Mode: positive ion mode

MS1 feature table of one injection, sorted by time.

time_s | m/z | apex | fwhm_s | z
769 | 760.458 | 4.2e1 | 8 | -
769 | 828.503 | 5.7e1 | 4 | -
769 | 741.455 | 5.0e1 | 13 | -
769 | 839.508 | 4.3e1 | 9 | -
769 | 655.429 | 3.9e1 | 4 | -
769 | 440.201 | 3.5e1 | 3 | -
770 | 408.261 | 6.1e1 | 17 | -
770 | 631.403 | 5.3e1 | 3 | -
770 | 634.422 | 4.3e1 | 4 | -
770 | 911.413 | 3.9e1 | 4 | -
770 | 410.278 | 3.5e1 | 6 | -
770 | 478.201 | 7.6e1 | 10 | -
770 | 434.191 | 5.8e1 | 4 | -
770 | 909.420 | 3.9e1 | 7 | -
770 | 632.415 | 3.5e1 | 8 | -
771 | 846.442 | 4.4e1 | 12 | -
771 | 916.515 | 3.6e1 | 8 | -
771 | 655.276 | 9.3e1 | 11 | -
771 | 297.073 | 4.6e1 | 14 | -
771 | 543.361 | 4.4e1 | 7 | -
771 | 581.416 | 4.1e1 | 11 | -
772 | 628.432 | 5.9e1 | 4 | -
772 | 575.383 | 5.0e1 | 5 | -
772 | 817.477 | 4.9e1 | 13 | -
772 | 625.444 | 3.7e1 | 6 | -
772 | 759.459 | 6.3e1 | 8 | -
773 | 803.486 | 8.6e1 | 8 | -
773 | 349.133 | 5.4e1 | 12 | -
773 | 381.160 | 3.7e1 | 8 | -
773 | 828.494 | 5.9e1 | 7 | -
773 | 689.273 | 5.7e1 | 7 | -
773 | 839.527 | 4.2e1 | 7 | -
774 | 655.286 | 1.0e2 | 5 | -
774 | 833.454 | 8.2e1 | 23 | -
774 | 689.286 | 7.9e1 | 8 | -
774 | 623.425 | 7.7e1 | 22 | -
774 | 865.411 | 3.9e1 | 5 | -
775 | 430.198 | 9.2e1 | 6 | -
775 | 631.409 | 6.0e1 | 5 | -
775 | 643.440 | 4.9e1 | 10 | -
775 | 807.482 | 4.8e1 | 13 | -
775 | 804.495 | 4.3e1 | 3 | -
775 | 811.348 | 3.9e1 | 16 | -
775 | 629.418 | 3.5e1 | 5 | -
775 | 732.402 | 5.6e1 | 11 | -
775 | 637.264 | 5.3e1 | 13 | -
775 | 899.402 | 4.6e1 | 6 | -
775 | 641.289 | 3.6e1 | 5 | -
775 | 691.404 | 3.6e1 | 4 | -
776 | 825.489 | 1.3e2 | 6 | -
776 | 834.458 | 6.0e1 | 6 | -
776 | 349.142 | 5.4e1 | 7 | -
776 | 813.489 | 3.7e1 | 3 | -
776 | 384.161 | 4.3e1 | 7 | -
777 | 616.414 | 6.2e1 | 18 | -
777 | 647.411 | 4.6e1 | 4 | -
777 | 727.438 | 4.0e1 | 3 | -
777 | 856.409 | 3.7e1 | 9 | -
777 | 740.449 | 3.6e1 | 9 | -
777 | 811.332 | 3.5e1 | 4 | -
777 | 825.499 | 1.1e2 | 6 | -
777 | 547.364 | 7.5e1 | 12 | -
777 | 461.322 | 6.2e1 | 13 | -
778 | 803.484 | 7.3e1 | 14 | -
778 | 140.995 | 6.7e1 | 14 | -
778 | 598.399 | 3.6e1 | 7 | -
778 | 597.405 | 8.4e1 | 28 | -
778 | 831.457 | 7.9e1 | 5 | -
778 | 617.419 | 5.1e1 | 11 | -
778 | 852.540 | 4.8e1 | 7 | -
778 | 633.410 | 4.4e1 | 8 | -
778 | 837.425 | 4.1e1 | 8 | -
778 | 760.457 | 3.5e1 | 3 | -
779 | 596.405 | 6.1e1 | 8 | -
779 | 834.466 | 5.2e1 | 11 | -
779 | 907.561 | 4.1e1 | 5 | -
779 | 623.278 | 3.9e1 | 5 | -
779 | 641.272 | 3.9e1 | 5 | -
779 | 434.703 | 3.5e1 | 7 | -
779 | 483.252 | 7.4e1 | 7 | -
779 | 838.530 | 5.2e1 | 3 | -
779 | 430.700 | 4.9e1 | 17 | -
779 | 747.367 | 4.2e1 | 19 | -
779 | 625.426 | 4.1e1 | 6 | -
779 | 502.368 | 3.7e1 | 8 | -
779 | 707.274 | 3.6e1 | 4 | -
779 | 672.276 | 3.5e1 | 7 | -
779 | 786.398 | 3.5e1 | 5 | -
780 | 640.281 | 7.5e1 | 10 | -
780 | 727.449 | 3.9e1 | 7 | -
780 | 674.289 | 5.6e1 | 12 | -
780 | 629.410 | 4.2e1 | 3 | -
780 | 659.285 | 4.1e1 | 6 | -
780 | 463.301 | 3.7e1 | 11 | -
780 | 470.277 | 3.7e1 | 8 | -
780 | 820.498 | 3.5e1 | 8 | -
781 | 757.447 | 6.5e1 | 18 | -
781 | 434.204 | 5.6e1 | 7 | -
781 | 621.275 | 4.0e1 | 19 | -
781 | 633.420 | 3.9e1 | 8 | -
781 | 479.203 | 3.5e1 | 4 | -
781 | 807.473 | 3.5e1 | 6 | 1
781 | 628.433 | 6.5e1 | 5 | -
781 | 831.478 | 6.1e1 | 9 | -
781 | 690.296 | 5.1e1 | 6 | -
781 | 691.398 | 5.0e1 | 6 | -
781 | 483.261 | 4.8e1 | 3 | -
781 | 623.287 | 4.0e1 | 9 | -
781 | 223.986 | 3.7e1 | 5 | -
782 | 527.242 | 5.6e1 | 4 | 2
782 | 759.450 | 5.8e1 | 10 | -
782 | 599.415 | 5.3e1 | 3 | -
782 | 826.507 | 5.2e1 | 6 | -
782 | 691.283 | 4.5e1 | 6 | -
782 | 600.428 | 3.5e1 | 6 | -
783 | 409.269 | 6.8e1 | 6 | -
783 | 186.980 | 6.6e1 | 56 | -
783 | 825.484 | 7.2e1 | 5 | -
783 | 349.132 | 4.0e1 | 3 | -
784 | 434.195 | 5.7e1 | 6 | -
784 | 547.369 | 4.4e1 | 3 | -
784 | 133.975 | 4.1e1 | 31 | -
784 | 677.388 | 3.9e1 | 12 | -
785 | 599.425 | 4.7e1 | 5 | -
785 | 142.990 | 4.3e1 | 21 | -
785 | 623.282 | 5.0e1 | 6 | -
785 | 634.431 | 4.2e1 | 14 | -
785 | 741.443 | 3.6e1 | 5 | -
786 | 759.462 | 5.6e1 | 4 | 1
786 | 631.404 | 4.2e1 | 6 | -
786 | 691.294 | 5.0e1 | 4 | -
786 | 630.433 | 4.5e1 | 13 | -
786 | 690.283 | 4.4e1 | 4 | -
787 | 842.526 | 8.9e1 | 6 | -
787 | 789.481 | 4.6e1 | 12 | -
787 | 625.427 | 3.8e1 | 2 | -
787 | 354.270 | 3.6e1 | 3 | -
787 | 182.961 | 1.1e2 | 196 | 1
788 | 515.337 | 6.1e1 | 8 | 1
788 | 643.438 | 4.5e1 | 5 | -
788 | 847.484 | 8.7e1 | 18 | 1
788 | 430.199 | 7.7e1 | 16 | -
788 | 140.995 | 7.5e1 | 8 | -
788 | 511.289 | 5.5e1 | 6 | -
788 | 383.158 | 4.8e1 | 6 | -
788 | 834.476 | 3.9e1 | 5 | -
789 | 543.253 | 1.4e2 | 22 | -
789 | 544.252 | 9.7e1 | 19 | 2
789 | 629.436 | 7.5e1 | 6 | -
789 | 673.449 | 6.9e1 | 3 | -
789 | 757.454 | 5.3e1 | 20 | -
789 | 186.977 | 4.9e1 | 4 | -
790 | 431.197 | 7.2e1 | 25 | -
790 | 655.452 | 9.0e1 | 21 | -
790 | 354.270 | 5.2e1 | 9 | -
790 | 643.447 | 5.0e1 | 7 | -
791 | 543.753 | 8.9e1 | 20 | 1
791 | 817.486 | 3.9e1 | 5 | -
791 | 507.331 | 3.8e1 | 14 | -
792 | 642.442 | 1.2e2 | 25 | -
792 | 623.426 | 9.3e1 | 16 | -
792 | 627.443 | 6.7e1 | 5 | -
792 | 656.458 | 4.6e1 | 4 | -
792 | 629.262 | 3.7e1 | 9 | -
792 | 515.331 | 4.9e1 | 4 | -
792 | 623.272 | 4.7e1 | 6 | -
792 | 223.987 | 4.7e1 | 7 | -
793 | 674.458 | 4.5e1 | 17 | -
793 | 673.464 | 8.4e1 | 16 | -
793 | 848.483 | 5.4e1 | 15 | -
793 | 870.537 | 4.1e1 | 9 | -
793 | 628.453 | 3.8e1 | 6 | -
794 | 641.289 | 7.9e1 | 17 | -
794 | 456.216 | 4.3e1 | 6 | -
794 | 383.152 | 4.3e1 | 3 | -
794 | 732.560 | 3.7e1 | 16 | -
794 | 621.266 | 9.9e1 | 4 | -
794 | 674.283 | 7.6e1 | 11 | -
794 | 455.718 | 3.5e1 | 5 | -
795 | 442.212 | 4.5e1 | 20 | 2
796 | 140.990 | 8.4e1 | 3 | -
796 | 622.272 | 6.7e1 | 11 | -
796 | 659.278 | 6.1e1 | 5 | -
796 | 455.216 | 5.6e1 | 12 | -
796 | 631.416 | 4.9e1 | 4 | -
796 | 842.533 | 7.1e1 | 5 | -
796 | 392.269 | 5.8e1 | 20 | -
796 | 597.412 | 5.5e1 | 10 | -
796 | 623.279 | 5.4e1 | 4 | -
796 | 691.294 | 5.0e1 | 8 | -
797 | 621.275 | 1.0e2 | 4 | -
797 | 529.363 | 7.9e1 | 6 | -
797 | 441.215 | 7.7e1 | 25 | -
797 | 544.757 | 3.8e1 | 4 | -
797 | 645.431 | 5.2e1 | 4 | -
797 | 245.879 | 5.0e1 | 44 | -
798 | 637.263 | 1.2e2 | 19 | -
798 | 243.883 | 1.1e2 | 50 | -
798 | 656.451 | 4.1e1 | 4 | -
798 | 432.705 | 3.6e1 | 9 | -
798 | 843.512 | 5.2e1 | 20 | 1
799 | 707.288 | 5.2e1 | 46 | -
799 | 223.987 | 3.7e1 | 10 | -
799 | 863.451 | 3.6e1 | 3 | -
799 | 689.275 | 1.5e2 | 7 | -
799 | 674.289 | 9.3e1 | 10 | -
799 | 641.284 | 7.8e1 | 5 | -
799 | 633.419 | 5.2e1 | 5 | -
799 | 732.550 | 3.8e1 | 5 | 1
800 | 628.430 | 4.1e1 | 5 | -
800 | 177.053 | 7.5e1 | 113 | -
800 | 706.275 | 3.9e1 | 16 | -
801 | 789.481 | 3.9e1 | 4 | -
801 | 140.991 | 7.9e1 | 4 | -
801 | 842.521 | 6.6e1 | 7 | -
801 | 393.270 | 5.1e1 | 9 | 1
801 | 441.208 | 4.9e1 | 6 | -
802 | 731.398 | 3.9e1 | 8 | -
802 | 529.356 | 7.1e1 | 8 | -
803 | 621.274 | 8.6e1 | 4 | -
803 | 617.413 | 6.3e1 | 11 | -
803 | 625.436 | 5.4e1 | 15 | -
803 | 732.555 | 3.9e1 | 3 | -
803 | 775.451 | 3.5e1 | 4 | -
803 | 675.280 | 4.9e1 | 11 | -
804 | 614.407 | 8.6e1 | 3 | -
804 | 600.414 | 5.4e1 | 4 | -
804 | 842.529 | 5.3e1 | 3 | -
804 | 354.274 | 4.1e1 | 6 | -
805 | 622.270 | 5.0e1 | 10 | -
805 | 671.270 | 1.3e2 | 32 | 1
805 | 381.154 | 5.0e1 | 7 | -
805 | 631.400 | 4.7e1 | 6 | -
805 | 647.429 | 4.3e1 | 3 | -
805 | 601.412 | 3.9e1 | 6 | -
806 | 631.409 | 4.9e1 | 9 | -
806 | 933.413 | 3.9e1 | 7 | 1
806 | 142.989 | 3.5e1 | 6 | -
806 | 449.710 | 1.3e2 | 17 | -
806 | 621.265 | 8.5e1 | 11 | -
806 | 690.280 | 8.2e1 | 21 | 1
806 | 660.442 | 6.5e1 | 3 | 1
806 | 623.430 | 6.0e1 | 4 | -
806 | 186.979 | 4.9e1 | 6 | -
806 | 653.256 | 4.5e1 | 14 | -
807 | 858.541 | 6.7e1 | 8 | -
807 | 845.481 | 5.2e1 | 4 | -
807 | 721.285 | 4.6e1 | 6 | -
807 | 354.268 | 4.5e1 | 3 | -
807 | 598.405 | 4.2e1 | 6 | -
807 | 112.516 | 3.7e1 | 17 | -
807 | 659.446 | 1.4e2 | 14 | -
807 | 634.416 | 5.2e1 | 7 | -
807 | 381.242 | 4.0e1 | 6 | -
808 | 871.559 | 6.0e1 | 6 | 1
808 | 831.470 | 5.5e1 | 8 | -
808 | 868.471 | 4.2e1 | 7 | -
808 | 895.432 | 8.7e1 | 9 | 1
808 | 995.364 | 5.2e1 | 9 | 1
808 | 186.981 | 4.6e1 | 4 | -
808 | 647.440 | 4.5e1 | 4 | -
808 | 879.458 | 3.6e1 | 4 | -
809 | 941.435 | 5.6e1 | 8 | 1
809 | 889.459 | 5.6e1 | 3 | 1
809 | 632.399 | 4.5e1 | 6 | -
809 | 418.198 | 3.5e1 | 8 | -
809 | 599.419 | 1.3e2 | 6 | -
809 | 654.268 | 4.7e1 | 24 | -
809 | 381.148 | 4.5e1 | 4 | -
809 | 433.206 | 4.2e1 | 14 | -
809 | 393.274 | 3.9e1 | 10 | -
809 | 669.280 | 3.8e1 | 15 | -
810 | 625.443 | 4.6e1 | 8 | -
810 | 670.266 | 3.8e1 | 4 | -
810 | 687.270 | 7.5e1 | 16 | -
810 | 867.460 | 5.0e1 | 3 | -
810 | 391.276 | 3.7e1 | 18 | -
811 | 721.442 | 7.0e1 | 6 | -
811 | 865.479 | 5.8e1 | 6 | -
811 | 906.487 | 5.7e1 | 19 | -
811 | 625.433 | 4.9e1 | 7 | -
811 | 721.260 | 4.9e1 | 10 | -
811 | 605.280 | 4.4e1 | 4 | -
811 | 560.399 | 8.7e1 | 13 | -
811 | 573.394 | 3.6e1 | 11 | 1
812 | 705.274 | 9.2e1 | 25 | -
812 | 674.283 | 8.9e1 | 8 | -
812 | 631.394 | 5.5e1 | 5 | -
812 | 605.265 | 3.7e1 | 5 | -
812 | 641.283 | 1.2e2 | 23 | -
812 | 281.064 | 1.1e2 | 18 | -
812 | 140.993 | 7.6e1 | 13 | -
812 | 900.533 | 7.3e1 | 12 | -
812 | 471.703 | 7.2e1 | 14 | -
812 | 801.464 | 6.5e1 | 10 | -
812 | 816.910 | 5.8e1 | 8 | -
812 | 307.220 | 5.1e1 | 4 | -
812 | 629.270 | 3.6e1 | 4 | -
813 | 600.423 | 9.7e1 | 12 | -
813 | 738.483 | 9.0e1 | 4 | -
813 | 376.661 | 6.7e1 | 3 | -
813 | 787.315 | 6.1e1 | 5 | -
813 | 722.372 | 8.1e1 | 7 | 2
813 | 732.377 | 7.2e1 | 18 | -
813 | 676.416 | 6.2e1 | 14 | -
813 | 139.988 | 5.3e1 | 38 | -
813 | 377.169 | 4.8e1 | 8 | -
813 | 447.279 | 4.3e1 | 5 | -
813 | 803.487 | 3.9e1 | 6 | -
813 | 662.431 | 3.5e1 | 8 | -
814 | 721.391 | 1.4e2 | 2 | -
814 | 705.284 | 1.0e2 | 14 | -
814 | 470.283 | 8.9e1 | 17 | -
814 | 816.411 | 8.0e1 | 4 | -
814 | 711.447 | 6.5e1 | 11 | 1
814 | 789.338 | 5.3e1 | 7 | -
814 | 283.061 | 5.3e1 | 4 | -
814 | 688.289 | 4.3e1 | 4 | -
814 | 407.239 | 3.9e1 | 8 | -
814 | 749.345 | 8.7e1 | 5 | -
814 | 817.430 | 7.9e1 | 6 | -
814 | 796.362 | 7.2e1 | 6 | -
814 | 895.274 | 6.7e1 | 18 | -
814 | 186.979 | 4.4e1 | 3 | -
814 | 654.261 | 3.8e1 | 3 | -
814 | 223.985 | 3.6e1 | 10 | -
815 | 675.411 | 1.4e2 | 19 | -
815 | 788.347 | 7.8e1 | 7 | -
815 | 717.403 | 7.7e1 | 8 | -
815 | 816.420 | 7.6e1 | 9 | -
815 | 795.909 | 5.1e1 | 6 | -
815 | 609.287 | 4.7e1 | 6 | -
815 | 817.908 | 4.1e1 | 12 | -
815 | 995.346 | 3.9e1 | 4 | -
815 | 710.444 | 1.5e2 | 19 | -
815 | 885.582 | 8.3e1 | 2 | -
815 | 794.916 | 7.5e1 | 13 | -
815 | 785.321 | 6.0e1 | 8 | 1
815 | 609.279 | 5.5e1 | 12 | -
815 | 739.478 | 5.3e1 | 17 | -
815 | 789.361 | 4.9e1 | 3 | -
815 | 635.427 | 3.9e1 | 6 | -
815 | 898.435 | 3.6e1 | 10 | -
816 | 376.163 | 1.5e2 | 18 | -
816 | 900.541 | 7.8e1 | 9 | -
816 | 721.873 | 7.6e1 | 16 | -
816 | 940.588 | 6.4e1 | 16 | -
816 | 867.475 | 5.9e1 | 9 | -
816 | 750.335 | 5.4e1 | 10 | -
816 | 897.418 | 6.2e1 | 5 | -
816 | 879.460 | 6.1e1 | 6 | -
816 | 889.449 | 5.2e1 | 7 | -
817 | 858.513 | 1.5e2 | 9 | -
817 | 877.468 | 1.3e2 | 17 | -
817 | 487.305 | 6.0e1 | 14 | -
817 | 618.428 | 4.1e1 | 7 | -
817 | 598.407 | 3.9e1 | 10 | -
817 | 794.433 | 1.2e2 | 11 | -
817 | 793.459 | 9.2e1 | 9 | -
817 | 797.442 | 5.6e1 | 5 | -
817 | 691.306 | 5.3e1 | 5 | -
817 | 703.436 | 5.0e1 | 6 | -
817 | 848.479 | 4.8e1 | 8 | -
817 | 601.415 | 4.7e1 | 6 | 1
817 | 663.430 | 3.9e1 | 4 | -
817 | 759.460 | 3.8e1 | 14 | -
817 | 656.458 | 3.5e1 | 14 | -
818 | 724.453 | 1.3e2 | 17 | 1
818 | 842.520 | 6.3e1 | 7 | -
818 | 831.487 | 5.9e1 | 6 | -
818 | 632.398 | 5.4e1 | 6 | -
818 | 634.409 | 4.8e1 | 4 | -
818 | 931.411 | 4.7e1 | 16 | -
818 | 888.436 | 4.2e1 | 6 | -
818 | 830.472 | 3.8e1 | 3 | -
818 | 802.471 | 3.8e1 | 14 | -
818 | 892.435 | 3.7e1 | 7 | -
818 | 703.263 | 3.5e1 | 3 | -
818 | 884.567 | 1.4e2 | 16 | -
818 | 441.204 | 6.7e1 | 17 | -
818 | 871.550 | 6.2e1 | 12 | 1
818 | 866.529 | 5.1e1 | 3 | -
818 | 868.464 | 4.7e1 | 7 | -
819 | 870.554 | 1.2e2 | 19 | 1
819 | 673.460 | 1.0e2 | 16 | -
819 | 852.541 | 9.3e1 | 13 | -
819 | 878.467 | 7.7e1 | 16 | -
819 | 631.398 | 7.6e1 | 3 | -
819 | 835.465 | 5.7e1 | 4 | -
819 | 883.469 | 5.2e1 | 6 | -
819 | 757.450 | 3.6e1 | 11 | -
819 | 561.394 | 3.5e1 | 10 | -
819 | 623.428 | 9.4e1 | 15 | 1
819 | 859.496 | 9.2e1 | 13 | -
819 | 694.425 | 8.4e1 | 19 | -
819 | 447.216 | 7.4e1 | 5 | 2
819 | 873.486 | 5.7e1 | 3 | -
819 | 879.451 | 4.2e1 | 4 | -
819 | 688.272 | 4.2e1 | 5 | -
819 | 995.361 | 4.0e1 | 5 | -
